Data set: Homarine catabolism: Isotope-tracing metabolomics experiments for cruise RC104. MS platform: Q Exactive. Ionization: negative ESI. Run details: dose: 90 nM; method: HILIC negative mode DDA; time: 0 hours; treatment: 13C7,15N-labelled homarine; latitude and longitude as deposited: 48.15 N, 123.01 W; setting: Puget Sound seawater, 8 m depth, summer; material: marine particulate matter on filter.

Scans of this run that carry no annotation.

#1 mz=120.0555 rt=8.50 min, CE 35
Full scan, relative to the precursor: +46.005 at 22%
main peaks [>15%]: 120.0556
other peaks [<15%]: 59.9685, 61.9871, 65.0132, 65.9972, 67.8844, 79.0289, 91.9924, 93.0444, 105.0321

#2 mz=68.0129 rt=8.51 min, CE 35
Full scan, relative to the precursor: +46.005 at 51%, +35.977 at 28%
main peaks [>15%]: 50.0024, 68.0129
other peaks [<15%]: 56.9036, 61.5511, 65.9973

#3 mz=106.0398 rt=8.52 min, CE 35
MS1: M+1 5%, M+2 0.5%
main peaks [>15%]: 65.0133, 106.0399
other peaks [<15%]: 59.9953, 64.0181

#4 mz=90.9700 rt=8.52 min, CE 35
main peaks [>15%]: 50.0024, 74.9895, 90.9701
other peaks [<15%]: 59.0125, 59.9661, 64.0055, 64.0181, 65.0133, 70.0053, 75.9611

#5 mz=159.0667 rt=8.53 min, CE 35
main peaks [>15%]: 61.9871, 65.0133, 74.9926, 78.9177, 85.0283, 106.0399, 129.0182, 132.0557, 141.0183, 159.0665

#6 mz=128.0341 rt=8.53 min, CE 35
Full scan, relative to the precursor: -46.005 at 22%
main peaks [>15%]: 128.0343
other peaks [<15%]: 79.9561, 82.0285, 114.9752

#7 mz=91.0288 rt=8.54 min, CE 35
main peaks [>15%]: 50.0024, 74.9895, 91.0289
other peaks [<15%]: 59.0126, 59.9661, 64.0180, 65.0134, 75.9609

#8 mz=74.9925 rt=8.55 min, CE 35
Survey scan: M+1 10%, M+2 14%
main peaks [>15%]: 74.9925

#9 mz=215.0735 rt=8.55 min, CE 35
main peaks [>15%]: 66.9648, 215.0736
other peaks [<15%]: 65.9570, 93.0527, 132.9833, 143.9998, 144.0080, 147.0998, 148.9609, 149.1155

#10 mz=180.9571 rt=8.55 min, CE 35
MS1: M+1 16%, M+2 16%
main peaks [>15%]: 74.9926, 140.9645
other peaks [<15%]: 75.9935, 78.9579, 80.9156, 154.0401, 156.0145, 158.9751, 168.9483, 180.9575

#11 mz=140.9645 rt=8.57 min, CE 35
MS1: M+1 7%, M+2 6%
main peaks [>15%]: 74.9926
other peaks [<15%]: 63.9612, 66.8905, 75.9932, 140.9647

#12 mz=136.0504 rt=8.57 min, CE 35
main peaks [>15%]: 63.9615, 65.9973, 77.9642, 96.0316, 136.0507

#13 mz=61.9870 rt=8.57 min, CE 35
main peaks [>15%]: 61.9871, 61.9951

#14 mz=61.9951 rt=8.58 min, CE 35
main peaks [>15%]: 61.9871
other peaks [<15%]: 61.9951

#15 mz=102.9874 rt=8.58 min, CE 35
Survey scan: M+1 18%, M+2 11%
main peaks [>15%]: 74.9926
other peaks [<15%]: 57.0334, 74.9337, 76.9901, 102.9874

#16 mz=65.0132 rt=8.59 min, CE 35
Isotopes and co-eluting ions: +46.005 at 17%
main peaks [>15%]: 65.0133
other peaks [<15%]: 63.9613, 64.0055, 64.9691

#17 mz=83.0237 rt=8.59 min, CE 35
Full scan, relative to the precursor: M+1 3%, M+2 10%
main peaks [>15%]: 83.0238
other peaks [<15%]: 65.0133, 66.9580, 68.0005

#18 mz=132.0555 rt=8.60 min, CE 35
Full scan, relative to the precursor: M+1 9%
main peaks [>15%]: 67.0289, 81.0446, 91.0289, 105.0445, 132.0556
other peaks [<15%]: 64.0180, 65.0132, 74.9925, 102.9221, 105.9455

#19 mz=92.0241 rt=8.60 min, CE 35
main peaks [>15%]: 65.0133, 92.0241
other peaks [<15%]: 50.0024, 50.9670, 51.0058, 82.9314

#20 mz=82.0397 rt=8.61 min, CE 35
main peaks [>15%]: 82.0398
other peaks [<15%]: 55.0177, 57.8904, 64.0181, 65.9973, 66.0086

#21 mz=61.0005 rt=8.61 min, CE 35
main peaks [>15%]: 60.9919

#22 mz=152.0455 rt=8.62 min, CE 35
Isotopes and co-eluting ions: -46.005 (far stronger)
main peaks [>15%]: 67.0289, 79.9562, 80.9640, 81.0446, 110.0349, 110.0714, 122.0364, 122.8930, 134.9594, 146.9841

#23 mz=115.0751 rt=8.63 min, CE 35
main peaks [>15%]: 74.9926, 115.0753
other peaks [<15%]: 65.0132, 71.0126, 71.0490, 73.0395, 80.0192

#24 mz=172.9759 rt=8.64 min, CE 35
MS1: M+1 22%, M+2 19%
main peaks [>15%]: 74.9926, 132.9832, 154.9464, 172.9760
other peaks [<15%]: 90.9701, 91.0288, 128.0341, 132.0556, 133.9841, 146.0349

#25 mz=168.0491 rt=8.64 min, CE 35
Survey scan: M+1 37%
main peaks [>15%]: 81.9519, 168.0494
other peaks [<15%]: 61.9872, 74.9925, 78.9178, 79.9559, 82.9529, 83.0237, 85.0395, 153.0059

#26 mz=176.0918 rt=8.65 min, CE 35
main peaks [>15%]: 76.9901, 78.9178, 82.0650, 134.0353, 134.0714, 135.9819, 136.9391, 148.9609, 149.9619, 176.0920

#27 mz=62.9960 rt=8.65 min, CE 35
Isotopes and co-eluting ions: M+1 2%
main peaks [>15%]: 62.9961
other peaks [<15%]: 60.9918

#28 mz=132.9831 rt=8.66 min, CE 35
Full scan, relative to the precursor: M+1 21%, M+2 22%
main peaks [>15%]: 132.9832
other peaks [<15%]: 65.0133, 66.0085, 67.0289, 74.9898, 74.9925, 91.0289, 92.0322, 93.0001, 106.0398

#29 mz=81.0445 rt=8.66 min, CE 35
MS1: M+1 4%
main peaks [>15%]: 65.0133, 81.0446
other peaks [<15%]: 58.0239, 64.0180, 69.0406

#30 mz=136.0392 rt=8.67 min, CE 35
main peaks [>15%]: 63.9613, 65.0133, 67.0290, 94.0401, 95.0239, 96.0318, 109.0396, 118.0400, 132.8678, 136.0390
